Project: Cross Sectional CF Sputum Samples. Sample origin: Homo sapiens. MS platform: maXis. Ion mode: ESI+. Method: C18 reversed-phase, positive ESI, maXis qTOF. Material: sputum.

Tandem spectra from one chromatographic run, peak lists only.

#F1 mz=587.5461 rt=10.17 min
[80.9280,12]  [90.9568,12]  [99.0954,13]  [109.0559,10]  [126.0507,11]  [148.0729,12]  [150.9975,10]  [162.1304,9]  [166.0881,10]  [167.0295,11]  [168.0282,13]  [168.1003,12]  [172.0855,10]  [176.0566,10]  [184.8801,9]  [240.8484,9]  [241.8676,12]  [254.0440,12]  [268.1186,9]  [273.1255,8]  [283.2614,10]  [315.1721,12]  [325.3036,9]  [334.8273,9]  [336.9915,12]  [339.1774,10]  [385.2086,9]  [396.2939,10]  [418.9850,8]  [433.4017,9]  [437.1552,10]  [441.3002,25]  [442.2894,20]  [511.3163,8]  [513.9177,12]  [587.5453,100]

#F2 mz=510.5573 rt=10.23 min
[101.0386,12]  [128.9151,9]  [132.0925,13]  [135.0982,10]  [151.0000,11]  [177.0049,12]  [184.8801,10]  [189.1566,14]  [230.0534,15]  [235.9953,10]  [236.9430,10]  [242.8394,12]  [254.2437,14]  [254.2743,27]  [256.2533,12]  [259.2799,10]  [263.9520,10]  [267.0357,10]  [270.3105,9]  [282.2986,26]  [283.1711,11]  [283.2516,25]  [284.2862,12]  [345.7921,10]  [350.9012,11]  [365.3200,9]  [408.3877,10]  [423.4648,11]  [442.3159,11]  [471.2631,10]  [493.5526,9]  [506.2896,10]  [508.3807,11]  [508.5760,100]  [508.6723,9]  [510.5585,75]

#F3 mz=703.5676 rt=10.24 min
[71.0900,7]  [90.9587,8]  [109.0846,10]  [121.0827,8]  [184.0608,100]  [184.0916,8]  [184.1995,7]  [185.0622,8]  [188.0972,10]  [205.0942,7]  [226.9433,7]  [228.1937,8]  [247.0115,9]  [254.8082,8]  [272.9514,8]  [287.3109,9]  [293.2108,7]  [299.0594,12]  [301.0821,10]  [307.1454,7]  [311.2563,8]  [330.1187,7]  [337.2712,7]  [339.2808,24]  [341.2944,7]  [355.0681,7]  [357.0650,8]  [364.2528,7]  [379.1732,7]  [419.9866,9]  [429.0836,7]  [430.8231,7]  [484.3641,8]  [540.5684,7]  [562.5398,7]  [703.5741,8]

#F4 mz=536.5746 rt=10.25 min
[106.9465,10]  [117.0457,14]  [126.1291,11]  [167.0326,14]  [176.0569,11]  [184.8804,10]  [186.1748,12]  [186.8209,10]  [206.8806,15]  [208.1936,15]  [216.9190,18]  [218.9087,15]  [254.2758,15]  [256.2574,50]  [269.0247,14]  [270.3077,14]  [282.2730,44]  [284.2876,27]  [285.2863,13]  [290.1319,13]  [295.1992,12]  [299.3053,12]  [335.2135,13]  [339.1962,11]  [340.1708,14]  [355.0399,11]  [357.2083,13]  [363.1808,12]  [393.2926,11]  [436.2627,14]  [453.4526,11]  [519.5309,15]  [533.2728,11]  [534.4303,11]  [534.5673,30]  [536.5730,100]

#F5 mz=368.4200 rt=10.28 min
[85.0817,10]  [106.0520,8]  [107.0666,10]  [125.0041,7]  [135.0823,9]  [150.9954,8]  [163.0840,5]  [173.0836,6]  [176.0784,6]  [184.8724,7]  [214.0825,7]  [238.1446,4]  [269.1586,11]  [271.1649,3]  [281.1347,3]  [299.1576,4]  [308.1678,5]  [309.1807,6]  [310.1637,5]  [312.1872,5]  [312.3171,5]  [324.3175,8]  [329.1233,4]  [330.9326,4]  [334.9554,5]  [350.3399,8]  [353.8089,4]  [366.7890,5]  [368.4205,100]

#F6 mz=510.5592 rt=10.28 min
[147.0010,13]  [173.0443,13]  [184.8788,12]  [191.1693,11]  [206.0039,14]  [206.8808,15]  [216.9093,10]  [227.2492,12]  [235.9531,14]  [242.8430,9]  [254.2705,13]  [256.2527,20]  [258.2762,11]  [259.2741,9]  [266.1794,9]  [268.1355,10]  [283.2722,11]  [283.3089,12]  [310.0762,9]  [371.1536,11]  [373.1478,9]  [382.3977,9]  [383.3312,11]  [399.9122,10]  [406.2702,9]  [426.0305,10]  [442.2961,11]  [443.3167,13]  [464.5243,10]  [468.2224,12]  [480.5087,10]  [492.5422,9]  [493.5542,13]  [508.5801,100]  [508.6566,12]  [510.5604,89]

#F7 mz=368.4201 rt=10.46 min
[85.8904,7]  [102.0725,7]  [123.0663,5]  [162.1000,6]  [184.8739,12]  [195.9510,4]  [200.1870,7]  [213.1057,4]  [214.0878,4]  [224.0861,5]  [226.2159,7]  [226.2458,7]  [228.2234,5]  [229.1346,4]  [233.0331,6]  [254.1517,9]  [255.1225,6]  [255.2654,6]  [264.0424,5]  [267.1169,8]  [298.1400,3]  [298.2979,7]  [308.1427,4]  [309.1485,8]  [314.2940,5]  [324.3219,5]  [324.3470,6]  [331.1887,3]  [350.3763,5]  [355.7402,3]  [366.7386,11]  [368.4201,100]

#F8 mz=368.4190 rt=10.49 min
[55.0536,8]  [90.9625,11]  [103.9897,10]  [119.0696,9]  [140.8875,7]  [144.1366,5]  [145.0929,5]  [149.0688,7]  [151.0001,9]  [151.9885,10]  [162.9820,6]  [176.0539,8]  [184.8813,9]  [187.0353,9]  [195.9649,5]  [200.8852,6]  [213.1099,10]  [251.0364,6]  [251.1246,7]  [261.1848,6]  [268.1088,5]  [271.1563,9]  [284.2894,8]  [285.2858,6]  [297.2413,8]  [311.2492,6]  [324.3147,7]  [324.3612,7]  [325.3216,9]  [339.1370,8]  [339.3897,6]  [349.3152,9]  [354.8333,6]  [365.7228,6]  [365.8369,6]  [368.4206,100]

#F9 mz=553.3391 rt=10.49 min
[109.0601,7]  [120.9690,10]  [125.1194,9]  [133.0654,11]  [162.9896,8]  [177.0974,8]  [178.1016,8]  [207.0175,12]  [214.9963,9]  [218.9083,13]  [254.2626,8]  [255.2304,9]  [256.2542,29]  [282.3117,28]  [295.2611,8]  [296.2516,12]  [313.0440,7]  [316.1575,7]  [371.1757,8]  [402.9143,9]  [419.2331,8]  [420.1291,8]  [439.0358,9]  [441.2134,31]  [442.2149,9]  [463.1120,8]  [474.2887,8]  [476.2866,8]  [497.2753,100]  [498.2738,39]  [499.2783,7]  [515.4059,8]  [539.2241,8]  [550.6267,54]  [551.6229,41]  [551.6926,8]

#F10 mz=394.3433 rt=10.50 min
[93.0508,7]  [103.9917,4]  [104.0303,9]  [116.0346,7]  [125.8343,5]  [134.0823,42]  [134.9849,4]  [135.0832,11]  [148.0704,5]  [158.9539,6]  [165.9216,8]  [168.9287,4]  [184.8855,5]  [200.9894,7]  [213.0023,9]  [213.1086,5]  [226.9413,9]  [227.1588,7]  [228.1937,7]  [244.1173,6]  [245.9534,7]  [254.7384,6]  [270.1504,5]  [277.0954,7]  [279.1177,7]  [290.3380,6]  [297.1317,6]  [316.1151,4]  [322.2630,8]  [323.2593,18]  [326.0031,6]  [338.7454,6]  [381.1499,5]  [392.3030,4]  [392.3778,7]  [394.3421,100]

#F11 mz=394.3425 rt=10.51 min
[87.9574,6]  [97.0517,7]  [107.9480,4]  [110.1425,3]  [133.9085,5]  [134.0051,4]  [134.0825,42]  [134.9956,6]  [135.0868,6]  [140.0935,5]  [144.1248,4]  [148.0101,4]  [149.0107,5]  [150.9976,4]  [161.9027,6]  [172.0722,5]  [197.0380,4]  [199.0636,5]  [201.1136,5]  [203.0099,5]  [216.9130,5]  [222.9687,3]  [227.1919,5]  [228.1308,3]  [231.1313,3]  [242.0842,5]  [296.0808,4]  [297.2005,5]  [299.7523,4]  [314.6820,4]  [322.2518,5]  [349.1868,6]  [355.2307,4]  [379.3134,4]  [392.1971,4]  [394.3444,100]

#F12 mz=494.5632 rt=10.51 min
[87.0275,8]  [90.9569,7]  [97.0811,10]  [133.0724,8]  [158.0155,10]  [160.1142,7]  [162.9822,10]  [170.8802,9]  [176.0564,8]  [177.0632,9]  [184.8723,7]  [195.9734,11]  [199.1085,7]  [207.8481,11]  [233.0272,6]  [235.7573,11]  [242.2707,21]  [242.8409,9]  [244.2791,7]  [251.0335,9]  [251.0555,9]  [265.1259,6]  [270.2977,9]  [271.3184,9]  [296.9024,6]  [307.1143,12]  [309.1033,6]  [346.7801,9]  [352.4075,7]  [363.1696,11]  [365.1797,7]  [381.6627,6]  [396.2744,8]  [466.8762,9]  [492.2363,7]  [494.5608,100]

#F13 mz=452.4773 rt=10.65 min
[80.9263,5]  [82.9262,7]  [102.0827,8]  [107.9460,7]  [133.0740,7]  [134.9875,6]  [148.9259,9]  [176.0516,5]  [179.0902,6]  [184.8777,6]  [195.0118,5]  [195.1146,5]  [198.8450,6]  [202.1301,6]  [207.1123,10]  [214.1929,6]  [216.9127,7]  [217.0684,6]  [219.0117,7]  [250.9203,7]  [254.0508,7]  [255.0562,8]  [256.0478,7]  [257.2548,7]  [268.8748,6]  [315.9637,5]  [323.1671,8]  [350.1090,5]  [366.1646,5]  [385.1351,7]  [393.1565,6]  [396.2075,7]  [408.0629,6]  [420.0239,7]  [450.4057,9]  [452.4797,100]

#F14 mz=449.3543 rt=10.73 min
[88.0543,65]  [102.0724,67]  [107.9499,84]  [116.0881,71]  [119.9869,59]  [149.0119,51]  [162.0366,71]  [162.9896,100]  [176.0519,81]  [182.1840,81]  [199.2092,47]  [200.1886,66]  [201.1980,56]  [208.2034,44]  [213.9742,53]  [216.9185,44]  [226.9520,59]  [242.1179,96]  [242.2417,65]  [244.9255,43]  [256.2534,94]  [266.2370,66]  [284.2793,52]  [285.1245,61]  [285.9543,57]  [289.2549,94]  [292.7716,48]  [301.1682,42]  [310.8249,59]  [340.3461,71]  [354.3727,90]  [363.1724,66]  [378.3373,87]  [382.4005,71]  [433.2235,46]  [447.2839,71]

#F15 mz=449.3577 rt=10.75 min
[115.9126,100]  [149.0098,65]  [153.1182,71]  [167.0195,78]  [176.0559,90]  [182.9712,52]  [184.1942,63]  [184.8855,69]  [185.8763,61]  [187.0245,58]  [187.1061,42]  [200.1967,78]  [200.8543,80]  [214.0035,47]  [228.2253,55]  [239.1361,55]  [245.0191,49]  [256.2580,58]  [284.2963,72]  [284.3264,45]  [297.0667,45]  [312.2252,52]  [312.3307,53]  [325.1280,60]  [337.1048,58]  [337.2289,52]  [345.1382,37]  [347.1687,57]  [363.2599,49]  [366.1261,51]  [368.3891,46]  [379.1849,70]  [385.1425,55]  [389.2576,65]  [447.3390,64]  [449.3636,59]

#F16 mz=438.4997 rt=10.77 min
[80.9281,10]  [81.0480,9]  [104.9857,12]  [121.0894,9]  [124.0832,10]  [126.9565,13]  [129.0349,9]  [172.9762,8]  [176.0490,10]  [177.0554,10]  [185.8819,10]  [190.0137,10]  [196.8512,11]  [206.8835,7]  [214.2423,9]  [216.9073,14]  [231.0166,10]  [242.2731,11]  [244.0960,11]  [249.1003,11]  [257.0667,11]  [264.1494,10]  [268.2915,11]  [321.0797,10]  [323.9358,7]  [337.1672,11]  [371.2031,9]  [379.1311,9]  [379.1892,7]  [380.3824,9]  [382.1564,9]  [387.2095,11]  [389.1757,9]  [399.2085,9]  [436.4868,8]  [438.4995,100]

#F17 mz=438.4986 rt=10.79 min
[104.9877,12]  [141.0858,12]  [147.0634,11]  [147.9931,7]  [151.9886,9]  [156.1019,10]  [165.1083,9]  [171.0725,9]  [171.9812,8]  [176.0514,10]  [183.7978,10]  [185.8763,8]  [186.2044,10]  [196.8510,9]  [211.0329,12]  [213.9715,9]  [224.1606,8]  [226.9372,11]  [230.7928,11]  [242.2729,10]  [243.9312,9]  [253.2020,8]  [264.1265,12]  [275.9055,9]  [283.0139,12]  [296.3339,11]  [296.9605,11]  [303.1347,9]  [313.1814,13]  [315.1793,8]  [323.1488,11]  [336.1346,10]  [349.1867,8]  [380.1649,12]  [423.4240,12]  [438.5003,100]

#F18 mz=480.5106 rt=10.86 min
[85.0816,8]  [90.9598,7]  [97.0850,8]  [103.9878,9]  [146.9044,8]  [147.1069,7]  [152.1015,7]  [162.9949,12]  [168.9858,8]  [177.0553,8]  [198.2118,8]  [204.0167,7]  [212.2275,11]  [217.1414,8]  [218.9939,8]  [220.2283,9]  [220.9547,8]  [226.2430,8]  [240.1272,9]  [243.2766,7]  [254.2726,10]  [256.2536,26]  [257.2546,7]  [258.2830,8]  [268.1058,8]  [284.1724,9]  [285.0209,8]  [285.1317,9]  [335.2278,7]  [341.2567,7]  [351.8442,11]  [363.2221,8]  [425.4966,7]  [464.5220,12]  [475.7059,10]  [480.5123,100]

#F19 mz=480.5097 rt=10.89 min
[85.0814,11]  [97.0280,13]  [103.9896,10]  [104.9875,8]  [126.9943,8]  [128.0990,8]  [133.0687,10]  [137.0414,8]  [138.0954,9]  [158.9587,8]  [160.0233,8]  [162.9844,11]  [164.9957,9]  [190.0296,9]  [191.0175,7]  [195.9619,8]  [197.2023,14]  [203.1965,7]  [210.0345,7]  [212.2241,8]  [228.2188,17]  [229.2216,8]  [240.2530,7]  [241.2647,9]  [254.2739,25]  [256.2653,7]  [281.0704,11]  [285.3124,11]  [299.0569,10]  [312.3336,11]  [322.2234,11]  [337.0982,8]  [370.0769,8]  [396.1945,8]  [421.3641,7]  [480.5114,100]

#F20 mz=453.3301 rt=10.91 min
[80.9280,12]  [81.9886,11]  [88.0600,32]  [102.0444,12]  [102.0725,15]  [103.9938,16]  [107.0636,15]  [120.9702,13]  [134.9862,16]  [137.0463,11]  [142.1078,15]  [147.0007,15]  [156.9999,16]  [158.9615,13]  [162.0367,15]  [178.0990,11]  [179.0315,11]  [187.0254,100]  [189.0309,11]  [191.0150,12]  [198.9878,11]  [200.0999,13]  [200.1870,26]  [201.0008,12]  [205.0342,19]  [209.0765,12]  [210.0780,12]  [210.0982,11]  [212.0304,12]  [256.9930,12]  [283.2815,11]  [338.1201,13]  [367.1576,12]  [368.2555,16]  [392.9452,17]  [453.3289,18]

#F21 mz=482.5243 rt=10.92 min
[102.0745,10]  [117.9917,10]  [134.9873,9]  [162.0418,10]  [171.9786,12]  [177.0763,10]  [193.9774,10]  [195.9622,12]  [202.8455,12]  [206.8975,13]  [208.8839,14]  [216.9158,12]  [236.8512,9]  [243.9311,10]  [246.0725,10]  [246.9240,10]  [254.2746,16]  [255.2845,9]  [256.2548,19]  [272.8332,9]  [277.2113,16]  [282.2820,10]  [283.1678,10]  [287.9818,12]  [299.2980,12]  [301.2822,9]  [326.6963,12]  [337.0938,22]  [339.2690,9]  [340.3500,13]  [355.1031,12]  [359.1755,9]  [420.7610,10]  [438.4113,10]  [480.5112,100]  [482.5263,26]

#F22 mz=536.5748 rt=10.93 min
[80.9263,5]  [109.0685,5]  [131.0482,4]  [164.9901,4]  [165.0880,4]  [168.9832,4]  [172.1522,6]  [176.0529,4]  [206.8863,6]  [211.0302,4]  [216.9180,4]  [221.0789,4]  [226.9674,4]  [238.2579,4]  [249.2352,4]  [256.2528,19]  [257.2608,10]  [264.2625,5]  [271.1614,4]  [279.1879,4]  [281.2854,8]  [282.2721,68]  [283.2743,20]  [284.2877,31]  [285.2895,8]  [299.2981,23]  [310.2950,4]  [343.1176,4]  [467.7230,5]  [492.5443,8]  [497.3572,4]  [503.7260,4]  [520.6026,4]  [533.5436,4]  [534.5491,7]  [536.5756,100]

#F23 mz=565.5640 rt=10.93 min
[92.0315,16]  [103.0230,13]  [107.9522,16]  [158.9466,14]  [190.0027,14]  [226.9434,31]  [238.1842,13]  [242.0627,13]  [249.1944,18]  [254.2804,29]  [255.0593,14]  [256.2609,13]  [265.2782,13]  [270.2749,14]  [270.9683,14]  [281.2856,13]  [281.9016,13]  [282.2699,55]  [283.2484,26]  [283.2704,24]  [284.2943,20]  [299.3011,15]  [309.3223,27]  [310.3047,100]  [311.3066,20]  [312.3133,20]  [327.3331,23]  [335.9636,13]  [339.9471,14]  [417.3147,15]  [432.2360,18]  [466.5315,14]  [523.5986,15]  [528.3172,14]  [562.5905,23]  [563.5906,15]

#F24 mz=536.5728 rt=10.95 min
[88.0560,4]  [109.9711,4]  [123.1013,4]  [168.9774,5]  [175.9586,4]  [176.0561,3]  [215.1124,4]  [216.9093,8]  [238.2385,3]  [242.8325,4]  [256.2562,17]  [258.2644,4]  [268.2872,6]  [275.8353,4]  [281.2878,11]  [282.2710,54]  [283.1636,4]  [283.2716,17]  [284.2873,35]  [285.2929,10]  [299.2944,12]  [299.3281,3]  [305.9334,4]  [310.2997,4]  [310.3513,5]  [312.3121,4]  [323.1299,4]  [339.3559,5]  [340.3564,4]  [344.0190,4]  [465.3681,4]  [492.5482,6]  [533.3636,4]  [533.5435,4]  [534.5582,4]  [536.5728,100]

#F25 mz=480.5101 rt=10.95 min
[81.0477,7]  [127.1398,7]  [146.9979,6]  [158.9485,15]  [176.0535,8]  [198.2111,6]  [198.8513,8]  [208.9006,7]  [216.9141,6]  [217.9147,6]  [218.9094,9]  [223.0510,10]  [226.9434,7]  [228.9806,8]  [243.2881,8]  [282.3296,9]  [285.2952,7]  [302.1654,6]  [314.1310,6]  [329.1721,9]  [335.8275,7]  [337.0975,13]  [342.8622,7]  [346.8603,6]  [355.0609,9]  [357.0002,8]  [398.8773,6]  [419.2158,9]  [461.2860,6]  [464.1596,7]  [464.5494,8]  [476.0989,6]  [478.3153,7]  [478.4962,7]  [478.9529,9]  [480.5080,100]

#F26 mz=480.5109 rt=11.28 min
[90.9568,12]  [101.0427,17]  [111.0290,11]  [128.0587,13]  [133.0723,11]  [184.8802,11]  [190.9993,21]  [191.0700,11]  [216.9128,13]  [217.0740,10]  [218.9114,30]  [220.9457,13]  [226.2071,19]  [233.9445,13]  [240.2598,10]  [240.2904,10]  [243.2331,12]  [256.2511,11]  [270.9811,13]  [276.0079,10]  [276.8772,12]  [283.0407,12]  [283.1812,10]  [286.9707,11]  [301.1995,11]  [301.9590,13]  [311.1197,11]  [311.1548,12]  [343.2110,10]  [405.2323,11]  [436.4989,10]  [465.3795,12]  [465.5283,10]  [478.2325,16]  [478.3369,10]  [480.5128,100]

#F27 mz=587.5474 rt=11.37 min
[90.9570,15]  [113.0854,12]  [122.0585,10]  [125.0819,15]  [128.9537,9]  [131.9625,10]  [134.9852,11]  [181.9377,11]  [193.9778,10]  [196.8542,9]  [210.1419,9]  [216.9137,31]  [217.0831,10]  [218.0693,9]  [226.9407,13]  [244.8297,9]  [258.9701,9]  [260.8065,11]  [268.2917,12]  [275.0052,10]  [290.2133,11]  [295.2779,13]  [314.8658,9]  [317.9671,10]  [327.2290,11]  [350.9839,9]  [364.8574,11]  [392.8908,9]  [403.2306,9]  [404.1572,9]  [413.2599,10]  [484.0634,10]  [510.0909,10]  [584.6242,12]  [585.5530,11]  [587.5515,100]

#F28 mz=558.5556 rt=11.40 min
[119.0720,10]  [132.9739,9]  [134.9912,19]  [147.0178,8]  [148.9158,9]  [162.0420,9]  [176.0542,9]  [177.0528,11]  [184.9615,12]  [187.9939,11]  [189.8904,11]  [203.0525,10]  [205.0945,10]  [208.8814,7]  [216.9111,15]  [224.8280,10]  [226.9400,9]  [254.8975,9]  [255.2944,10]  [283.3221,8]  [295.8768,9]  [302.7925,8]  [306.2616,11]  [315.1903,11]  [317.0105,9]  [323.1635,9]  [326.8908,9]  [330.0433,9]  [339.1852,11]  [349.1797,8]  [379.8752,8]  [418.3429,10]  [440.9171,9]  [465.5245,13]  [555.4465,8]  [558.5547,100]

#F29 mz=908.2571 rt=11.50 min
[150.0321,12]  [216.9134,14]  [221.0753,21]  [222.0913,13]  [239.0863,43]  [281.0497,17]  [285.0105,16]  [295.0977,17]  [295.9960,13]  [297.0983,16]  [299.0569,50]  [300.0631,18]  [301.0740,15]  [354.8494,13]  [355.0634,100]  [356.0696,23]  [357.0628,17]  [359.0275,26]  [359.0710,13]  [373.0773,16]  [374.0841,22]  [389.2155,14]  [415.0351,12]  [416.4144,13]  [429.0839,88]  [430.0867,41]  [431.0837,15]  [432.0780,12]  [488.8296,12]  [509.9477,12]  [518.9247,13]  [524.2092,12]  [547.8647,12]  [571.1202,14]  [586.7270,12]  [652.1664,12]

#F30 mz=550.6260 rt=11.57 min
[90.9589,12]  [119.9873,12]  [124.0678,12]  [152.9488,10]  [165.1061,12]  [173.9740,12]  [209.1604,11]  [216.9083,12]  [218.9104,13]  [218.9678,11]  [226.9370,19]  [227.9481,12]  [242.2765,11]  [243.9348,18]  [254.9930,12]  [268.9532,14]  [280.9848,15]  [284.1930,13]  [298.9702,11]  [299.0622,14]  [312.9780,12]  [315.0035,11]  [315.9534,12]  [317.9920,11]  [354.9317,12]  [396.7581,14]  [415.8870,11]  [478.7510,11]  [496.2457,11]  [506.5414,11]  [512.8560,11]  [534.5508,12]  [548.4742,13]  [548.5394,11]  [548.5786,21]  [550.6212,100]

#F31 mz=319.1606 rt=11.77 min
[108.0514,15]  [131.0368,13]  [132.9739,15]  [134.9875,15]  [139.0976,12]  [161.9054,14]  [190.1289,13]  [199.9371,14]  [201.1223,14]  [202.1075,7]  [212.0887,9]  [213.1040,24]  [214.0504,12]  [214.0911,14]  [214.1114,6]  [229.2344,5]  [236.0934,10]  [237.1047,17]  [238.1001,11]  [248.1192,8]  [249.1380,10]  [263.1069,10]  [264.1204,12]  [276.1173,13]  [278.1346,5]  [279.1714,12]  [280.1322,10]  [293.1398,14]  [317.1946,7]  [319.1593,100]

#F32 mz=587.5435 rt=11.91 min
[83.0416,12]  [134.9850,12]  [158.9490,11]  [162.0545,14]  [162.9796,11]  [168.9805,17]  [176.0514,11]  [191.0014,13]  [194.9700,10]  [195.9706,13]  [211.0850,11]  [213.1233,11]  [215.1160,12]  [216.9115,33]  [218.8967,11]  [221.1142,13]  [226.9379,15]  [233.0150,9]  [245.9910,11]  [253.0375,11]  [255.9234,11]  [264.8961,10]  [270.9615,10]  [295.1886,12]  [295.8892,13]  [296.9982,9]  [300.0724,9]  [313.0372,15]  [331.8513,12]  [360.2049,11]  [371.8235,10]  [416.2470,11]  [457.8866,10]  [501.4216,12]  [585.3589,12]  [587.5482,100]

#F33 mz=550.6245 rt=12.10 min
[80.9245,10]  [87.9556,12]  [103.9878,9]  [141.0056,10]  [146.9333,11]  [150.9610,12]  [158.0055,12]  [158.9533,15]  [162.9866,8]  [176.0565,10]  [186.8697,11]  [196.8790,12]  [216.9101,20]  [217.0770,13]  [218.9105,12]  [219.0939,10]  [226.9422,11]  [268.3011,10]  [270.3043,10]  [282.2762,9]  [296.2930,12]  [298.3055,9]  [299.2962,16]  [300.8444,8]  [314.8584,10]  [328.0490,8]  [355.0022,9]  [366.3470,9]  [407.3161,9]  [483.0354,11]  [508.5385,31]  [520.2513,8]  [535.8740,10]  [547.3100,11]  [547.4263,10]  [550.6251,100]

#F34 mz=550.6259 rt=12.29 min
[62.9416,10]  [90.9570,11]  [97.0929,8]  [97.1223,9]  [134.9876,9]  [147.0034,9]  [162.0598,8]  [164.0145,9]  [193.0099,9]  [211.0448,9]  [216.9074,11]  [219.1295,9]  [226.9335,9]  [235.9988,10]  [238.8845,11]  [250.0520,9]  [284.9810,8]  [288.9717,8]  [290.9301,9]  [296.2523,10]  [296.2933,10]  [298.3363,8]  [299.3536,10]  [300.9758,8]  [302.8065,10]  [306.1296,9]  [309.0233,9]  [328.3267,8]  [336.1242,9]  [346.1737,8]  [376.7623,10]  [380.2470,9]  [492.5518,8]  [508.5443,44]  [509.5518,12]  [550.6240,100]

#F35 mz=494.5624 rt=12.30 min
[90.9612,2]  [91.8655,2]  [104.9877,2]  [118.9656,2]  [124.0698,2]  [147.0080,2]  [158.9540,2]  [161.8420,2]  [162.0672,2]  [162.9847,2]  [165.1824,2]  [184.8794,3]  [197.0157,2]  [201.0685,2]  [211.0362,2]  [216.9061,2]  [220.9664,2]  [225.1021,2]  [226.9492,2]  [243.9374,2]  [252.8668,2]  [253.9200,2]  [270.3055,4]  [271.3146,3]  [280.9409,2]  [309.0963,2]  [316.0058,2]  [349.8223,2]  [363.1766,3]  [426.9740,2]  [427.0602,2]  [457.4826,2]  [463.8571,2]  [481.2849,3]  [491.5308,2]  [494.5625,100]

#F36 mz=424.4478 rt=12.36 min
[96.0612,10]  [134.9966,7]  [146.9880,9]  [158.1380,8]  [162.9924,8]  [168.0258,9]  [176.0542,10]  [180.9788,10]  [183.9866,8]  [184.8730,8]  [195.9485,10]  [200.1902,20]  [214.1026,8]  [218.2032,9]  [228.2253,8]  [233.0182,8]  [240.9072,8]  [242.2421,9]  [246.9337,9]  [255.0466,7]  [256.2518,29]  [257.2579,13]  [270.3043,9]  [275.0610,8]  [279.1911,7]  [294.0014,8]  [310.2964,11]  [311.2847,7]  [312.0814,11]  [347.2468,7]  [355.2758,7]  [358.1217,9]  [358.1518,7]  [411.2655,8]  [422.2348,9]  [424.4466,100]

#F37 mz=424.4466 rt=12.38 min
[82.9248,8]  [90.9531,7]  [102.0746,8]  [134.0052,10]  [135.0082,7]  [150.1244,8]  [162.0420,7]  [162.9874,8]  [172.1639,9]  [173.1645,7]  [187.1253,7]  [195.9596,8]  [197.0660,7]  [200.1893,18]  [213.0045,7]  [213.0857,9]  [228.2210,7]  [233.0212,8]  [237.0994,9]  [256.2588,17]  [257.2594,8]  [274.0564,9]  [284.2911,11]  [312.3240,8]  [320.2574,7]  [321.1118,6]  [326.3303,7]  [340.0131,6]  [343.3018,6]  [347.1728,8]  [349.1498,7]  [359.2211,8]  [371.1494,7]  [380.1808,7]  [422.4309,11]  [424.4447,100]

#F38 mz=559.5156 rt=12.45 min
[87.9592,12]  [88.0264,11]  [90.9606,12]  [105.0488,11]  [158.9518,19]  [161.0134,13]  [162.0367,15]  [168.0178,12]  [174.9820,13]  [176.0487,11]  [176.9811,12]  [184.9747,11]  [208.8839,10]  [210.0261,9]  [216.9083,20]  [217.0651,11]  [218.9118,12]  [219.1555,12]  [224.0533,10]  [226.9445,18]  [226.9700,12]  [233.0179,16]  [248.0937,12]  [255.9296,15]  [258.9759,15]  [260.9536,12]  [279.1177,12]  [285.3329,10]  [306.9852,10]  [326.3047,10]  [342.0023,13]  [361.1826,14]  [370.3833,13]  [391.1306,14]  [557.2555,11]  [559.5124,100]

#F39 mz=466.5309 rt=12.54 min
[86.0860,6]  [104.9919,5]  [121.0873,5]  [134.0029,5]  [134.9879,9]  [147.0009,4]  [148.9477,4]  [158.9492,4]  [162.9823,6]  [176.0490,11]  [179.0663,4]  [184.8777,3]  [184.9696,4]  [212.2421,4]  [213.1699,3]  [231.0590,5]  [231.0862,5]  [239.1425,6]  [242.2779,4]  [255.1102,4]  [256.2832,3]  [270.3044,5]  [285.7197,5]  [291.0469,3]  [321.1226,4]  [324.3510,3]  [325.1320,4]  [337.1125,4]  [351.1848,4]  [361.1303,3]  [373.1859,3]  [384.7295,3]  [399.1689,4]  [446.4528,4]  [464.1830,4]  [466.5308,100]

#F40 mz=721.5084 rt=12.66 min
[149.1205,14]  [162.0425,12]  [184.0596,10]  [206.8812,9]  [216.9116,27]  [218.9100,9]  [226.9432,14]  [233.1646,11]  [244.9952,11]  [248.8689,13]  [279.2718,9]  [294.9326,10]  [309.9789,8]  [311.2928,8]  [316.9760,9]  [342.8585,11]  [379.1361,10]  [452.7176,8]  [454.8774,11]  [466.0621,9]  [480.8420,9]  [495.2588,24]  [537.1006,9]  [551.2692,8]  [551.3273,33]  [553.3324,9]  [607.3890,31]  [608.3948,15]  [609.4156,11]  [663.4548,20]  [664.4608,11]  [664.5670,8]  [665.4796,9]  [685.4406,100]  [685.5226,10]  [718.8201,9]
